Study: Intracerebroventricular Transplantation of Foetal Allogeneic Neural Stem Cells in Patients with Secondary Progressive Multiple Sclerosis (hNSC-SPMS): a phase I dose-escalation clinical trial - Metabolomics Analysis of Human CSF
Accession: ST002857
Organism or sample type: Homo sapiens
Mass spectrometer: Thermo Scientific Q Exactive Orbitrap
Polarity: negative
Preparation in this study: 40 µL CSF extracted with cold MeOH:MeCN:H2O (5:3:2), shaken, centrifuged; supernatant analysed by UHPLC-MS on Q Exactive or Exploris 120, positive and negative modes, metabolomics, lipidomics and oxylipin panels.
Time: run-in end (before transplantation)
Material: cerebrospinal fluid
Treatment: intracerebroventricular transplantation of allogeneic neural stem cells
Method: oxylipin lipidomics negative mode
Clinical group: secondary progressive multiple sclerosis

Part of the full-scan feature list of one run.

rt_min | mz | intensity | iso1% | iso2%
0.81 | 351.8615 | 2.4e5 | - | -
0.81 | 117.9274 | 2.1e5 | - | -
0.81 | 315.8589 | 1.6e5 | - | -
0.81 | 171.0057 | 1.3e5 | - | -
0.81 | 386.8777 | 9.9e4 | - | -
0.81 | 453.7841 | 8.4e4 | - | -
0.81 | 355.8555 | 7.4e4 | - | -
0.81 | 467.7501 | 5.7e4 | - | -
0.81 | 216.8552 | 5.3e4 | - | -
0.81 | 350.7862 | 5.3e4 | - | -
0.81 | 296.0382 | 5.2e4 | - | -
0.81 | 107.9058 | 5.1e4 | - | -
0.81 | 290.0884 | 5.1e4 | - | -
0.81 | 226.8160 | 5.0e4 | - | -
0.81 | 146.0448 | 4.7e4 | - | -
0.81 | 296.8119 | 4.7e4 | - | -
0.81 | 191.9276 | 4.5e4 | - | -
0.81 | 465.7528 | 4.1e4 | - | -
0.81 | 330.8014 | 4.0e4 | - | -
0.81 | 477.7631 | 3.8e4 | - | -
0.81 | 295.8738 | 3.8e4 | - | -
0.81 | 238.8529 | 3.5e4 | - | -
0.81 | 336.9116 | 3.5e4 | - | -
0.82 | 353.8585 | 2.3e5 | - | -
0.82 | 147.9373 | 1.6e5 | - | -
0.82 | 277.9126 | 1.2e5 | - | -
0.82 | 237.9151 | 1.2e5 | - | -
0.82 | 181.8382 | 1.1e5 | - | -
0.82 | 395.8253 | 1.0e5 | - | -
0.82 | 455.7812 | 9.1e4 | - | -
0.82 | 251.8635 | 8.5e4 | - | -
0.82 | 253.8607 | 7.7e4 | - | -
0.82 | 375.8142 | 7.0e4 | - | -
0.82 | 294.8245 | 6.8e4 | - | -
0.82 | 292.8276 | 6.5e4 | - | -
0.82 | 361.8458 | 5.8e4 | - | -
0.82 | 149.9343 | 5.5e4 | - | -
0.82 | 313.8893 | 4.8e4 | - | -
0.82 | 241.7932 | 4.5e4 | - | -
0.82 | 236.8656 | 4.2e4 | - | -
0.82 | 457.7782 | 4.1e4 | - | -
0.82 | 212.8862 | 3.9e4 | - | -
0.82 | 475.7658 | 3.3e4 | - | -
0.82 | 373.8431 | 3.1e4 | - | -
0.82 | 583.1388 | 2.7e4 | - | -
0.82 | 209.8334 | 1.4e5 | - | -
0.82 | 129.8661 | 1.2e5 | - | -
0.82 | 182.9065 | 1.1e5 | - | -
0.82 | 317.8559 | 1.0e5 | - | -
0.82 | 359.8490 | 7.1e4 | - | -
0.82 | 141.8670 | 6.5e4 | - | -
0.82 | 339.8636 | 5.8e4 | - | -
0.82 | 165.8429 | 5.1e4 | - | -
0.82 | 185.8937 | 3.6e4 | - | -
0.82 | 433.7726 | 3.6e4 | - | -
0.82 | 166.8323 | 3.2e4 | - | -
0.82 | 228.9647 | 2.7e4 | - | -
0.82 | 214.8836 | 2.6e4 | - | -
0.82 | 482.7924 | 2.5e4 | - | -
0.82 | 424.8340 | 2.4e4 | - | -
0.83 | 275.9575 | 1.5e5 | - | -
0.83 | 159.8777 | 9.0e4 | - | -
0.83 | 161.8748 | 6.2e4 | - | -
0.83 | 293.8771 | 4.5e4 | - | -
0.83 | 143.8641 | 4.0e4 | - | -
0.83 | 142.8748 | 3.5e4 | - | -
0.84 | 161.8489 | 1.7e5 | - | -
0.84 | 163.8459 | 1.6e5 | - | -
0.84 | 154.9177 | 8.6e4 | - | -
0.84 | 337.8669 | 8.1e4 | - | -
0.84 | 123.8767 | 7.3e4 | - | -
0.84 | 296.8905 | 4.1e4 | - | -
0.84 | 198.8889 | 3.4e4 | - | -
0.84 | 623.9558 | 3.3e4 | - | -
0.84 | 148.9488 | 3.0e4 | - | -
0.84 | 621.9584 | 2.8e4 | - | -
0.84 | 228.9028 | 4.1e4 | - | -
0.84 | 164.9264 | 3.5e4 | - | -
0.84 | 104.9525 | 3.3e4 | - | -
0.84 | 325.8878 | 3.2e4 | - | -
0.84 | 128.8769 | 3.0e4 | - | -
0.84 | 221.8342 | 3.0e4 | - | -
0.84 | 189.8701 | 2.7e4 | - | -
0.84 | 158.8922 | 2.4e4 | - | -
0.85 | 126.8798 | 4.9e4 | - | -
0.85 | 238.9316 | 4.0e4 | - | -
0.85 | 187.8731 | 3.5e4 | - | -
0.85 | 587.9790 | 3.2e4 | - | -
0.85 | 170.8701 | 3.0e4 | - | -
0.85 | 357.9246 | 3.0e4 | - | -
0.86 | 157.8621 | 8.8e4 | - | -
0.86 | 159.8592 | 6.1e4 | - | -
0.86 | 215.8682 | 5.3e4 | - | -
0.86 | 585.9815 | 4.1e4 | - | -
0.86 | 142.9959 | 3.8e4 | - | -
0.86 | 248.9606 | 2.5e4 | - | -
0.86 | 158.9777 | 2.2e4 | - | -
0.86 | 132.9664 | 1.1e5 | - | -
0.86 | 341.9296 | 5.1e4 | - | -
0.86 | 223.9178 | 3.2e4 | - | -
0.87 | 217.9517 | 6.3e4 | - | -
0.88 | 189.0400 | 3.2e5 | - | -
0.88 | 151.0253 | 3.1e5 | - | -
0.88 | 285.0732 | 2.8e5 | - | -
0.88 | 129.0183 | 2.7e5 | - | -
0.88 | 243.0624 | 2.6e5 | - | -
0.88 | 185.9935 | 2.6e5 | - | -
0.88 | 178.9198 | 2.5e5 | - | -
0.88 | 303.0839 | 2.5e5 | - | -
0.88 | 173.0087 | 2.5e5 | - | -
0.88 | 240.0492 | 2.4e5 | - | -
0.88 | 218.1033 | 2.3e5 | - | -
0.88 | 365.1358 | 2.1e5 | - | -
0.88 | 279.0394 | 1.9e5 | - | -
0.88 | 187.9773 | 1.9e5 | - | -
0.88 | 119.0338 | 1.9e5 | - | -
0.88 | 267.0739 | 1.8e5 | - | -
0.88 | 551.1487 | 1.8e5 | 36 | -
0.88 | 130.0499 | 1.8e5 | - | -
0.88 | 103.9190 | 1.8e5 | - | -
0.88 | 187.0219 | 1.8e5 | - | -
0.88 | 313.0525 | 1.6e5 | - | -
0.88 | 123.9010 | 1.5e5 | - | -
0.88 | 457.9410 | 1.5e5 | - | -
0.88 | 432.9849 | 1.4e5 | - | -
0.88 | 213.0015 | 1.4e5 | - | -
0.88 | 325.0658 | 1.4e5 | - | -
0.88 | 242.0671 | 1.3e5 | - | -
0.88 | 289.9736 | 1.3e5 | - | -
0.88 | 208.9830 | 1.2e5 | - | -
0.88 | 257.0763 | 1.2e5 | - | -
0.88 | 260.0779 | 1.1e5 | - | -
0.88 | 133.0495 | 1.1e5 | - | -
0.88 | 325.0158 | 1.1e5 | - | -
0.88 | 205.0350 | 1.0e5 | - | -
0.88 | 479.9227 | 1.0e5 | - | -
0.88 | 467.9588 | 9.7e4 | - | -
0.88 | 303.0339 | 9.3e4 | - | -
0.88 | 160.0608 | 9.3e4 | - | -
0.88 | 173.9619 | 9.1e4 | - | -
0.88 | 435.9587 | 9.0e4 | - | -
0.88 | 381.0398 | 8.9e4 | - | -
0.88 | 180.9169 | 8.1e4 | - | -
0.88 | 510.8522 | 7.5e4 | - | -
0.88 | 187.9905 | 7.5e4 | - | -
0.88 | 263.0089 | 7.5e4 | - | -
0.88 | 235.9737 | 7.4e4 | - | -
0.88 | 238.0253 | 7.0e4 | - | -
0.88 | 237.0022 | 5.8e4 | - | -
0.88 | 353.9502 | 5.7e4 | - | -
0.88 | 405.0291 | 5.5e4 | - | -
0.88 | 332.9609 | 5.4e4 | - | -
0.88 | 363.8810 | 5.3e4 | - | -
0.88 | 286.9347 | 4.7e4 | - | -
0.88 | 347.8854 | 4.7e4 | - | -
0.88 | 427.0107 | 4.2e4 | - | -
0.88 | 129.0295 | 4.1e4 | - | -
0.88 | 232.9139 | 4.0e4 | - | -
0.88 | 488.8703 | 3.5e4 | - | -
0.88 | 390.0007 | 2.9e4 | - | -
0.88 | 215.8863 | 3.2e5 | - | -
0.88 | 130.0863 | 2.9e5 | - | -
0.88 | 413.9042 | 2.6e5 | - | -
0.88 | 276.0857 | 2.0e5 | - | -
0.88 | 132.8669 | 1.7e5 | - | -
0.88 | 243.9682 | 1.7e5 | - | -
0.88 | 203.0139 | 1.6e5 | - | -
0.88 | 245.9834 | 1.5e5 | - | -
0.88 | 466.9693 | 1.5e5 | - | -
0.88 | 137.0347 | 1.5e5 | - | -
0.88 | 261.0415 | 1.5e5 | - | -
0.88 | 222.0302 | 1.4e5 | - | -
0.88 | 171.9462 | 1.4e5 | - | -
0.88 | 258.9970 | 1.4e5 | - | -
0.88 | 124.8901 | 1.2e5 | - | -
0.88 | 371.0109 | 1.2e5 | - | -
0.88 | 139.0504 | 1.2e5 | - | -
0.88 | 326.9843 | 1.1e5 | - | -
0.88 | 292.9430 | 1.1e5 | - | -
0.88 | 202.0727 | 1.1e5 | - | -
0.88 | 187.0415 | 1.0e5 | - | -
0.88 | 315.0967 | 9.8e4 | - | -
0.88 | 230.0129 | 9.6e4 | - | -
0.88 | 134.8641 | 9.2e4 | - | -
0.88 | 178.0617 | 9.1e4 | - | -
0.88 | 269.0882 | 9.1e4 | - | -
0.88 | 415.9010 | 8.5e4 | - | -
0.88 | 269.9422 | 8.3e4 | - | -
0.88 | 207.9227 | 8.1e4 | - | -
0.88 | 113.0345 | 8.0e4 | - | -
0.88 | 252.9800 | 7.9e4 | - | -
0.88 | 282.0599 | 7.1e4 | - | -
0.88 | 201.9930 | 6.9e4 | - | -
0.88 | 155.9507 | 6.9e4 | - | -
0.88 | 257.9003 | 6.8e4 | - | -
0.88 | 311.9555 | 6.7e4 | - | -
0.88 | 318.9529 | 6.6e4 | - | -
0.88 | 155.0454 | 6.5e4 | - | -
0.88 | 117.0181 | 6.4e4 | - | -
0.88 | 524.9281 | 6.1e4 | - | -
